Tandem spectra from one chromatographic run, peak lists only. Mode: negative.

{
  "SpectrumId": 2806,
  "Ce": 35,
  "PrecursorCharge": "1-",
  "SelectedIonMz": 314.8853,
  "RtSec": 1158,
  "peak_list": [[314.8850, 100], [296.8745, 96], [274.8928, 12], [69.8889, 2]]
}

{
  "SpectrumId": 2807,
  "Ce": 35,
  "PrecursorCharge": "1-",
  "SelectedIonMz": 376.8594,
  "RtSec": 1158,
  "peak_list": [[376.8603, 100], [336.8673, 40], [166.0531, 25], [358.8472, 22], [354.8750, 13], [172.1913, 11], [143.1243, 11], [357.9249, 10]]
}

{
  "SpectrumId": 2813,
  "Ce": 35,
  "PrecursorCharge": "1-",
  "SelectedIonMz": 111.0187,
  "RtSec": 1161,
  "peak_list": [[111.0191, 100], [67.0180, 22], [68.0129, 21], [69.0337, 18], [56.9503, 16]]
}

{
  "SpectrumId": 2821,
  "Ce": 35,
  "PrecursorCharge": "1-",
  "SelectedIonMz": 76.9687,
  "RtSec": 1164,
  "peak_list": [[76.9687, 100], [58.9706, 1], [59.9659, 1]]
}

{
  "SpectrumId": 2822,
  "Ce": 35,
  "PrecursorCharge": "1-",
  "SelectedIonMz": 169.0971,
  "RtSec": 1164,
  "peak_list": [[169.0973, 100], [125.0958, 11], [71.0124, 6], [149.1368, 3], [142.0873, 3]]
}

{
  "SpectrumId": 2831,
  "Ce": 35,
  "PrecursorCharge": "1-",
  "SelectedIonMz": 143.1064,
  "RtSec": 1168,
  "peak_list": [[143.1064, 100], [99.0439, 6], [125.0595, 4], [99.0799, 4]]
}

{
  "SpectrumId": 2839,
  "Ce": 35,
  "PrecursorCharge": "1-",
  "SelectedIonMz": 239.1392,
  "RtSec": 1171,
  "peak_list": [[126.0911, 100], [239.1402, 52], [223.0274, 25], [85.0647, 13], [221.8801, 7], [117.0378, 6]]
}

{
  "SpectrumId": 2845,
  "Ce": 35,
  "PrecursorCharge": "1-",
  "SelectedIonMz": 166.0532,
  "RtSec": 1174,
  "peak_list": [[166.0531, 100], [79.9559, 37], [80.9638, 3]]
}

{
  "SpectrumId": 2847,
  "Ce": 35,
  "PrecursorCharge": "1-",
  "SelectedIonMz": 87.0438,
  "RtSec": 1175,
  "peak_list": [[87.0438, 100], [60.3674, 5], [58.0883, 5], [52.1199, 5]]
}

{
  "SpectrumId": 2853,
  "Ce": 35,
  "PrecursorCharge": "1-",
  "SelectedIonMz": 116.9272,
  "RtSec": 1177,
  "peak_list": [[116.9272, 100], [99.9244, 20], [73.0282, 2]]
}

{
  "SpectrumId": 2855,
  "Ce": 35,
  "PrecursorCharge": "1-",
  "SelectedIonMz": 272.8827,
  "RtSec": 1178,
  "peak_list": [[116.9272, 100], [272.8826, 5], [254.8714, 3], [254.9171, 2], [132.0608, 2], [107.9241, 1]]
}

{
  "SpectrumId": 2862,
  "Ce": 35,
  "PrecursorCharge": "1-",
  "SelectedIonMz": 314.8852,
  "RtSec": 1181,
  "peak_list": [[314.8850, 100], [296.8746, 82], [274.8927, 11], [182.1817, 2]]
}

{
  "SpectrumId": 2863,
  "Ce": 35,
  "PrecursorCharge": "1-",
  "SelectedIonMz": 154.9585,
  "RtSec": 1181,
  "peak_list": [[154.9584, 100], [136.9474, 2], [76.9686, 2], [135.9377, 1], [136.9359, 1], [69.0919, 1], [69.8917, 1]]
}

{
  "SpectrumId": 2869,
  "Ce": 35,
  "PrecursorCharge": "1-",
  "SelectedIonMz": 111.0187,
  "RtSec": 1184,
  "peak_list": [[111.0183, 100], [68.0129, 19], [97.9625, 18], [52.0254, 13]]
}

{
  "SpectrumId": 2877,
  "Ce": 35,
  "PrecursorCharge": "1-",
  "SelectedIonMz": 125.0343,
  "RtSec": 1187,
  "peak_list": [[125.0343, 100], [91.3287, 39], [95.2677, 33], [119.5502, 32], [66.5258, 25]]
}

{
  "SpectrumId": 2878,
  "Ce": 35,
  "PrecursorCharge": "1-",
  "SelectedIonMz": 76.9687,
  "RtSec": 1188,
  "peak_list": [[76.9687, 100], [58.9706, 1], [59.9659, 1]]
}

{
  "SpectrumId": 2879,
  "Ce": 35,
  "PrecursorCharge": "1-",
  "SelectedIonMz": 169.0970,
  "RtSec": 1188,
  "peak_list": [[169.0972, 100], [71.0125, 7], [125.0957, 7]]
}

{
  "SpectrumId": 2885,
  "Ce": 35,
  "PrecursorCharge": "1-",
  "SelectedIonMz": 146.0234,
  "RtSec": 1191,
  "peak_list": [[61.9871, 100], [91.1861, 100], [79.5814, 52], [106.5968, 51], [66.7756, 50]]
}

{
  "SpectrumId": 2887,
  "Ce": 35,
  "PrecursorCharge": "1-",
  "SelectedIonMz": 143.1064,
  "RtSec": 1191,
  "peak_list": [[143.1064, 100], [99.0437, 7], [78.9988, 5]]
}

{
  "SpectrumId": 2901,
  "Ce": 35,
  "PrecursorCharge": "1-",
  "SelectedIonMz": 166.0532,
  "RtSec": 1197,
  "peak_list": [[166.0531, 100], [79.9559, 35], [80.9638, 3]]
}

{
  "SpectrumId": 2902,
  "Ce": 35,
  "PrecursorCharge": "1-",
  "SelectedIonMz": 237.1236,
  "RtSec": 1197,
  "peak_list": [[237.1239, 100], [193.1331, 15], [173.8243, 3], [105.8623, 2]]
}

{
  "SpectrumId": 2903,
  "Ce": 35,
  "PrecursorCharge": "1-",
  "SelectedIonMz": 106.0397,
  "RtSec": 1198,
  "peak_list": [[106.0397, 100], [65.0131, 13], [64.0180, 6], [58.1518, 5], [100.2196, 5]]
}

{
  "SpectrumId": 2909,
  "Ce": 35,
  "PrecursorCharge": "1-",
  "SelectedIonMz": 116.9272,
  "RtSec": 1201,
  "peak_list": [[116.9271, 100], [99.9244, 21], [73.0281, 1]]
}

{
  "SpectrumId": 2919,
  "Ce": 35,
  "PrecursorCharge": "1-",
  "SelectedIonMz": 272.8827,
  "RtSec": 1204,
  "peak_list": [[116.9272, 100], [272.8826, 7], [254.8723, 5], [254.9194, 4], [139.0854, 2]]
}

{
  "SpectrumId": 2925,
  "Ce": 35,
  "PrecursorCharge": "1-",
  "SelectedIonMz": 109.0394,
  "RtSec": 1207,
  "peak_list": [[68.0129, 100], [72.7594, 54], [89.0607, 52], [74.6992, 52], [53.7269, 46], [62.4761, 46], [54.6501, 45]]
}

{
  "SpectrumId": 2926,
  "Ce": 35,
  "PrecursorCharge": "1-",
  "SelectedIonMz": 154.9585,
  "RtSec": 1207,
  "peak_list": [[154.9585, 100], [136.9475, 3], [76.9689, 1], [136.9364, 1]]
}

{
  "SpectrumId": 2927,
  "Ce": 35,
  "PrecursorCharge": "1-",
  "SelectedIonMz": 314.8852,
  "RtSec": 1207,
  "peak_list": [[314.8849, 100], [296.8745, 94], [274.8931, 10], [296.8409, 4], [210.1390, 2], [147.8918, 2], [147.8189, 2]]
}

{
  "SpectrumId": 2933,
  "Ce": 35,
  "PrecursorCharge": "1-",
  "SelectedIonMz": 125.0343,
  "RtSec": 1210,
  "peak_list": [[125.0342, 100], [66.0629, 20]]
}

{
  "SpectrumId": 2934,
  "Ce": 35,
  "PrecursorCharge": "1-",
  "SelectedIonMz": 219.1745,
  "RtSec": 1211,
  "peak_list": [[219.1747, 100], [91.1848, 1]]
}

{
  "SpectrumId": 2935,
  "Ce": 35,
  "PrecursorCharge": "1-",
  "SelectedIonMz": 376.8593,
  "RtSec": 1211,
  "peak_list": [[376.8604, 100], [336.8673, 30], [166.0535, 29], [200.0545, 14], [325.3842, 13], [226.9943, 11]]
}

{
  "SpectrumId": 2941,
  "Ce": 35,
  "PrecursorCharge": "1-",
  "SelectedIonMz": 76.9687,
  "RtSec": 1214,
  "peak_list": [[76.9687, 100], [58.9706, 2]]
}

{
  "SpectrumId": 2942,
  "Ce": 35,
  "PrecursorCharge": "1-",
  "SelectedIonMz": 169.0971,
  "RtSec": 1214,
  "peak_list": [[169.0971, 100], [125.0959, 8], [71.0125, 6], [62.9874, 2]]
}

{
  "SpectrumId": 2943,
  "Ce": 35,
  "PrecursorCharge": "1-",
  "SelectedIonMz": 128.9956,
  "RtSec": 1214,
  "peak_list": [[128.9956, 100], [58.9925, 75], [68.9944, 58], [85.0279, 13], [111.0439, 7], [91.9972, 4]]
}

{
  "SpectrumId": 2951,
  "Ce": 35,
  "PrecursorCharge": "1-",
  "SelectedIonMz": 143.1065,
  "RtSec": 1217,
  "peak_list": [[143.1064, 100], [99.0439, 11], [78.9986, 4], [117.9232, 3]]
}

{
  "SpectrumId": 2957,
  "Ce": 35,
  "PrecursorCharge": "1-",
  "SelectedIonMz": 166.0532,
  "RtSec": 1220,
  "peak_list": [[166.0531, 100], [79.9559, 35], [80.9638, 3]]
}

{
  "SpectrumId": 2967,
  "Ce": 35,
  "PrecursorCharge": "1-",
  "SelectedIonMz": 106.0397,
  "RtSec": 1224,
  "peak_list": [[106.0397, 100], [65.0131, 15], [64.0179, 8], [81.0156, 7], [103.8984, 5]]
}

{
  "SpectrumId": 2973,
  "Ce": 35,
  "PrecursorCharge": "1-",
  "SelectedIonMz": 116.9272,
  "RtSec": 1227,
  "peak_list": [[116.9272, 100], [99.9245, 21], [73.0281, 2], [60.9916, 1]]
}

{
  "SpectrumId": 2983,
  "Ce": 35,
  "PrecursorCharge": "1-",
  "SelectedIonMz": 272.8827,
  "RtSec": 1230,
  "peak_list": [[116.9272, 100], [272.8857, 7], [254.9180, 6], [254.8727, 4], [185.7798, 3], [185.8475, 2], [51.9361, 2]]
}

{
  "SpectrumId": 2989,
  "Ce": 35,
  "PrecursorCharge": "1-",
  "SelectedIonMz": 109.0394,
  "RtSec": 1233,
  "peak_list": [[68.0129, 100], [106.9150, 77], [95.9964, 70], [51.9692, 68], [58.9772, 67]]
}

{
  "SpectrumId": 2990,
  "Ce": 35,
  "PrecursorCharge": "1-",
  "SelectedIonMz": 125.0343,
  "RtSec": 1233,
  "peak_list": [[125.0343, 100], [71.0038, 14], [81.0580, 14], [60.0560, 14], [112.0307, 13]]
}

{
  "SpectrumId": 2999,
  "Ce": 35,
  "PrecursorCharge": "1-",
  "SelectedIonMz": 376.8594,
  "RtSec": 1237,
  "peak_list": [[376.8616, 100], [336.8658, 39], [166.0531, 18], [354.8780, 17], [273.7093, 12], [95.1295, 12], [77.9114, 10]]
}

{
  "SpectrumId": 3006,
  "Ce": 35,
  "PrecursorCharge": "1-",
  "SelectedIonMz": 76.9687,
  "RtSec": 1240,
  "peak_list": [[76.9687, 100], [58.9705, 2], [59.9661, 1]]
}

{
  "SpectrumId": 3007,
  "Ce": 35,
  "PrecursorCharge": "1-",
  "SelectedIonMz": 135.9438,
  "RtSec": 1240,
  "peak_list": [[109.9406, 100], [135.9438, 76]]
}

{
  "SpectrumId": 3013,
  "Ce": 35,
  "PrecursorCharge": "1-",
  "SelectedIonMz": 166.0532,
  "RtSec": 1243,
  "peak_list": [[166.0531, 100], [79.9560, 35], [80.9638, 3]]
}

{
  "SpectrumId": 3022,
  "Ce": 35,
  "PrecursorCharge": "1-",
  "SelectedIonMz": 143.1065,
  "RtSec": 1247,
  "peak_list": [[143.1063, 100], [99.0437, 5], [88.1231, 4]]
}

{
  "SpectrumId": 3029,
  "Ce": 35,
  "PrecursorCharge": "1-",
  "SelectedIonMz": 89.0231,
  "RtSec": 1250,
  "peak_list": [[89.0230, 100], [62.7693, 6], [57.1149, 5], [55.0038, 5]]
}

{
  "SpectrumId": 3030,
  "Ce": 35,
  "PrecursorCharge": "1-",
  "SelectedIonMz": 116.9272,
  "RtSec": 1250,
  "peak_list": [[116.9272, 100], [99.9245, 20], [73.0281, 3], [60.9917, 1]]
}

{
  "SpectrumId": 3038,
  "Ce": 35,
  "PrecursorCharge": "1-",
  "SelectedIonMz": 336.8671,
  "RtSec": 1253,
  "peak_list": [[336.8673, 100], [296.8746, 7], [314.8852, 6], [98.6243, 3], [147.5039, 3], [63.6431, 3], [78.2502, 3], [72.1598, 3], [72.6452, 2], [65.8513, 2], [50.4525, 2], [67.1151, 2]]
}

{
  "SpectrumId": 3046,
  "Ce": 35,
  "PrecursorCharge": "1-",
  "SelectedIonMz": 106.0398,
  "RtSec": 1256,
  "peak_list": [[106.0398, 100], [65.0134, 15], [64.0179, 7]]
}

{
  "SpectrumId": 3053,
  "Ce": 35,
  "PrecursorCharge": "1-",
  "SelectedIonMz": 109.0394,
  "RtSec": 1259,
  "peak_list": [[69.4559, 100], [94.5106, 93], [77.7368, 92], [83.0489, 89], [86.4296, 79], [81.3959, 78], [52.0987, 78], [54.4966, 76], [68.0130, 75], [60.0662, 72]]
}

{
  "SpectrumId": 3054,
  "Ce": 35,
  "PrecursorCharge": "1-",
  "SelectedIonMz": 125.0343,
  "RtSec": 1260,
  "peak_list": [[125.0343, 100], [88.0705, 16]]
}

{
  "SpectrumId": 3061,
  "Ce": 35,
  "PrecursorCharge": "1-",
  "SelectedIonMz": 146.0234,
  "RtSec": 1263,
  "peak_list": [[85.0281, 100], [61.9872, 76], [89.0600, 67], [104.9698, 65]]
}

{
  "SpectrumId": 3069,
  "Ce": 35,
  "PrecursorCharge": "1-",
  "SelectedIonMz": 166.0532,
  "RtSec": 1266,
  "peak_list": [[166.0532, 100], [79.9560, 36], [80.9639, 3]]
}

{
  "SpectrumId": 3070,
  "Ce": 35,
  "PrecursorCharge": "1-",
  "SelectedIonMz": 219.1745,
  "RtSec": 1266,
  "peak_list": [[219.1746, 100], [129.7133, 1], [164.6982, 1]]
}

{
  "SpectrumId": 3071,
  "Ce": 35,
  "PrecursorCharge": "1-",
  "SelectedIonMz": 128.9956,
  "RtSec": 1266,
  "peak_list": [[128.9955, 100], [58.9925, 63], [68.9943, 54], [85.0282, 13], [120.9077, 5]]
}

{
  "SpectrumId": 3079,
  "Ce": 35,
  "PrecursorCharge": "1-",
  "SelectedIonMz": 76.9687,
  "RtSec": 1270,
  "peak_list": [[76.9687, 100], [58.9706, 2]]
}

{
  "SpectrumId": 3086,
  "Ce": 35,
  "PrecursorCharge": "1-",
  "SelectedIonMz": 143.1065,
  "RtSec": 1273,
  "peak_list": [[143.1064, 100], [99.0439, 5], [125.0596, 4]]
}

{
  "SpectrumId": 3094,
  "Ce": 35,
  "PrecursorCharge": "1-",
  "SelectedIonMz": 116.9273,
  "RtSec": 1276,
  "peak_list": [[116.9272, 100], [99.9244, 22], [73.0281, 3], [60.9917, 1]]
}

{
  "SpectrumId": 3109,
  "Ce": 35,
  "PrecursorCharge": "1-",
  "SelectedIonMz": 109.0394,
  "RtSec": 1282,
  "peak_list": [[68.0128, 100], [99.6353, 92], [70.0389, 69], [53.6937, 61]]
}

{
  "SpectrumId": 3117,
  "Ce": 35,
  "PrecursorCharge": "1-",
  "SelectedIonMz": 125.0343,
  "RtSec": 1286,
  "peak_list": [[125.0341, 100], [97.0648, 29]]
}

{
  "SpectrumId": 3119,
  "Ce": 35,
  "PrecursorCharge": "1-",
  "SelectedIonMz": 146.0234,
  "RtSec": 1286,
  "peak_list": [[87.0073, 100], [85.0281, 57], [63.7464, 44], [59.7840, 42], [63.5575, 42], [80.7392, 41], [64.0382, 40], [51.2408, 35]]
}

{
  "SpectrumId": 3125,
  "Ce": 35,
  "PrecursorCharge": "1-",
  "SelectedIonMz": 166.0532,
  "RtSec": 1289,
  "peak_list": [[166.0532, 100], [79.9560, 34], [80.9639, 3]]
}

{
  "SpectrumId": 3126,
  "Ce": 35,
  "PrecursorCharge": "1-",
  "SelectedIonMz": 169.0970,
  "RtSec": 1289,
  "peak_list": [[169.0972, 100], [71.0125, 8], [125.0960, 4], [67.8829, 3], [147.0294, 2], [82.0281, 2]]
}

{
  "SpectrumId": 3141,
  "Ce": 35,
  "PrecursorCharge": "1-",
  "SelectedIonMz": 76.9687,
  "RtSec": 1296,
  "peak_list": [[76.9687, 100], [58.9706, 2], [59.9660, 1]]
}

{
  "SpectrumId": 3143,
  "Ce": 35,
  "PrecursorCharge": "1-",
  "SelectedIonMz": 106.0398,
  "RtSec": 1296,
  "peak_list": [[106.0398, 100], [65.0131, 16], [64.0177, 7]]
}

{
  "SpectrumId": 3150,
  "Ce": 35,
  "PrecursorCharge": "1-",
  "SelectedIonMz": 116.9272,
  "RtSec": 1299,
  "peak_list": [[116.9272, 100], [99.9244, 21], [73.0281, 3]]
}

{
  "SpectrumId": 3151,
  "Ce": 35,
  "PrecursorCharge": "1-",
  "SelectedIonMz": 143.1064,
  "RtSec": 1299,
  "peak_list": [[143.1064, 100], [99.0435, 6], [78.9988, 3], [75.0191, 3], [128.9114, 3]]
}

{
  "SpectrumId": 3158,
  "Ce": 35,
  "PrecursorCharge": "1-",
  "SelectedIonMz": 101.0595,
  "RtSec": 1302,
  "peak_list": [[101.0594, 100], [56.9944, 4], [60.9918, 3], [72.8753, 1], [94.9983, 1]]
}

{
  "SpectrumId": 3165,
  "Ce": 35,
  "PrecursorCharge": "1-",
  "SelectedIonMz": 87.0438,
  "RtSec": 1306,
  "peak_list": [[68.3883, 100], [69.3307, 91], [55.2029, 86]]
}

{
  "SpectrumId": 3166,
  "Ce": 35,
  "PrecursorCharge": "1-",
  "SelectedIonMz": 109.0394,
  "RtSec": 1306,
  "peak_list": [[91.1851, 100], [67.0174, 76], [70.6101, 61], [61.4412, 55]]
}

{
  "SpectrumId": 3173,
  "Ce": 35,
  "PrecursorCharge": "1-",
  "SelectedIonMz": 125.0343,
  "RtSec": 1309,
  "peak_list": [[125.0341, 100], [101.6544, 24], [93.4502, 23], [91.1859, 23], [83.5504, 22], [59.4419, 21], [54.5413, 19]]
}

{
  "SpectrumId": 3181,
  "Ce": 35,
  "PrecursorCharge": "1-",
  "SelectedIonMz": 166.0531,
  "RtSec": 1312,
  "peak_list": [[166.0531, 100], [79.9559, 35], [80.9638, 3]]
}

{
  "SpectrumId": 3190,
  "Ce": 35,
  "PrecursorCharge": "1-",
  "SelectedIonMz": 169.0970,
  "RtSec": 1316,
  "peak_list": [[169.0973, 100], [125.0961, 7], [71.0125, 5], [96.8717, 2]]
}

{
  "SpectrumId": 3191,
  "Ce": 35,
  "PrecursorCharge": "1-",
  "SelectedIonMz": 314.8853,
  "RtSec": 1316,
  "peak_list": [[314.8848, 100], [296.8746, 86], [274.8919, 12], [296.8408, 4], [86.0245, 2], [111.1480, 2], [136.8208, 2], [93.9184, 2], [147.0938, 2]]
}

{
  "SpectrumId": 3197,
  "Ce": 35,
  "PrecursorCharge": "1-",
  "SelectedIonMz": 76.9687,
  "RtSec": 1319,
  "peak_list": [[76.9687, 100], [58.9706, 2], [59.9660, 1]]
}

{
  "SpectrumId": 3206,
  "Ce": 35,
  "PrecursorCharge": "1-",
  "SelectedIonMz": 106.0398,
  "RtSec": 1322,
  "peak_list": [[106.0397, 100], [65.0131, 15], [64.0180, 5], [102.0701, 4]]
}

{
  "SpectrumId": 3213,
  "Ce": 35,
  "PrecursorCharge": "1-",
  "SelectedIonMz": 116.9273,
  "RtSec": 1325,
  "peak_list": [[116.9272, 100], [99.9244, 19], [73.0281, 3]]
}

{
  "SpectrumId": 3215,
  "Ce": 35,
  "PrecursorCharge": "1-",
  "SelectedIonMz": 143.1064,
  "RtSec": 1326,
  "peak_list": [[143.1064, 100], [99.0437, 7], [99.0806, 4]]
}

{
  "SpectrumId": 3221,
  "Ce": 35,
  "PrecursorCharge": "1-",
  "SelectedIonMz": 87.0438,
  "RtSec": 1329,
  "peak_list": [[87.0437, 100], [82.1729, 6], [70.8596, 5]]
}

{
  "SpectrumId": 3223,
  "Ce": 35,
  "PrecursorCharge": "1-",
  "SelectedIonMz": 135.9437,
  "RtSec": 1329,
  "peak_list": [[109.9407, 100], [135.9436, 65], [129.1288, 5], [71.9123, 4]]
}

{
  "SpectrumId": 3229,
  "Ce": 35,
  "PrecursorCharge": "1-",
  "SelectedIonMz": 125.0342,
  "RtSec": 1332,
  "peak_list": [[125.0343, 100], [97.0278, 22], [79.9763, 15]]
}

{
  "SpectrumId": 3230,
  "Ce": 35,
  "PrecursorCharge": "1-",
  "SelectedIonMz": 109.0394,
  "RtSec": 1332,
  "peak_list": [[68.0127, 100], [103.9290, 72], [91.1827, 67], [87.6260, 62], [61.1053, 60], [79.2370, 59]]
}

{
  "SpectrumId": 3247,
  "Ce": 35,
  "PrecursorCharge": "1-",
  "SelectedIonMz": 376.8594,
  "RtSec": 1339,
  "peak_list": [[376.8600, 100], [166.0527, 38], [336.8658, 23], [354.8790, 14], [126.9914, 11], [177.8846, 10]]
}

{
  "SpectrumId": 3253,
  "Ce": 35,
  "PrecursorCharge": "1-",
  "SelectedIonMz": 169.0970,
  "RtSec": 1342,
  "peak_list": [[169.0972, 100], [125.0959, 7], [71.0125, 6], [129.1679, 2]]
}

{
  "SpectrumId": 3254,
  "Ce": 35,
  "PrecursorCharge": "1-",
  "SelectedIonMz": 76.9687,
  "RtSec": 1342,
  "peak_list": [[76.9687, 100], [58.9705, 2], [59.9660, 1]]
}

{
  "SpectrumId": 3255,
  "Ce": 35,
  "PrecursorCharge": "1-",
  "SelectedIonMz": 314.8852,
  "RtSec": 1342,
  "peak_list": [[314.8846, 100], [296.8744, 94], [274.8924, 11], [296.8402, 4], [221.8308, 2], [256.8561, 2], [164.0503, 2], [119.0938, 2]]
}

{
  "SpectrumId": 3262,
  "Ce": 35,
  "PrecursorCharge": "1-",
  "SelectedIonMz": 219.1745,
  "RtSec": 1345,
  "peak_list": [[219.1746, 100], [96.0191, 1], [128.8795, 1], [52.0622, 1]]
}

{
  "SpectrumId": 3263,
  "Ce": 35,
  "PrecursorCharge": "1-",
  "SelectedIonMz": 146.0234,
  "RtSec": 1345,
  "peak_list": [[87.0074, 100], [85.0280, 83], [106.8703, 72], [69.0925, 61]]
}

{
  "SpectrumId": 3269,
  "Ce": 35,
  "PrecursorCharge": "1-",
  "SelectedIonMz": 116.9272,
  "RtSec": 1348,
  "peak_list": [[116.9271, 100], [99.9244, 21], [73.0282, 4], [60.9917, 1]]
}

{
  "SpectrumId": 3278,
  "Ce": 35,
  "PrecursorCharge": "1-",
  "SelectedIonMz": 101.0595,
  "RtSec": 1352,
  "peak_list": [[101.0594, 100], [56.9944, 5], [60.9917, 3]]
}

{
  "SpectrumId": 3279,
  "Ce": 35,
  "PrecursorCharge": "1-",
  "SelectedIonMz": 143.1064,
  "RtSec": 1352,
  "peak_list": [[143.1064, 100], [99.0435, 7], [125.0591, 4], [59.0731, 3]]
}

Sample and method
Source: Mus musculus
Acquired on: Thermo Q Exactive Orbitrap
Sample: method: HILIC, polarity switching, 13C-glucose tracing; material: placenta; genotype: wild type; chromatography: HILIC; SeQuant ZIC-HILIC (150 x 2.1mm,5um)
Title: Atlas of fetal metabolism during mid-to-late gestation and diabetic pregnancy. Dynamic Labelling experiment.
